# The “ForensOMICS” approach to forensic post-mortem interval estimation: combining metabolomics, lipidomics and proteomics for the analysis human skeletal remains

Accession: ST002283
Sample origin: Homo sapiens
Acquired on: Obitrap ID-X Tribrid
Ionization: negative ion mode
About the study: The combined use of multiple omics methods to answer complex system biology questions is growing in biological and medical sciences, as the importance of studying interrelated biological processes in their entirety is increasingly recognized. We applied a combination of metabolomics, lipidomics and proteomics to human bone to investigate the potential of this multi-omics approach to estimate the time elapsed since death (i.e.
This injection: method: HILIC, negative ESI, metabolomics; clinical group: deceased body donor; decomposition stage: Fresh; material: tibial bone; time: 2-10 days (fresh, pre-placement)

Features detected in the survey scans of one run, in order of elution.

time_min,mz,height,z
7.12,362.939,4.6e4,-
7.12,379.920,3.7e4,-
7.12,625.260,3.5e4,-
7.13,494.358,1.4e5,1
7.13,445.219,1.1e5,1
7.13,390.890,7.9e4,-
7.13,526.865,6.1e4,-
7.13,904.614,5.7e4,1
7.13,724.870,4.9e4,-
7.13,375.207,4.3e4,-
7.13,379.352,4.1e4,-
7.13,491.315,4.0e4,-
7.13,594.852,3.9e4,-
7.13,755.543,3.4e4,-
7.13,447.134,3.4e4,-
7.13,601.376,3.4e4,-
7.13,989.724,3.1e4,-
7.13,420.904,2.9e4,-
7.13,471.157,2.9e4,-
7.13,550.861,2.9e4,-
7.13,411.191,2.8e4,-
7.13,497.294,2.8e4,-
7.14,788.541,1.5e5,1
7.14,708.524,1.1e5,1
7.14,440.887,9.8e4,-
7.14,686.427,9.7e4,1
7.14,705.528,9.6e4,1
7.14,477.267,9.1e4,-
7.14,576.861,8.9e4,-
7.14,833.649,6.5e4,1
7.14,504.862,6.5e4,-
7.14,819.632,6.3e4,1
7.14,644.848,6.3e4,-
7.14,780.563,5.0e4,-
7.14,759.521,4.9e4,1
7.14,640.837,4.9e4,-
7.14,599.326,4.9e4,-
7.14,451.268,4.8e4,-
7.14,583.212,4.2e4,-
7.14,556.878,4.2e4,-
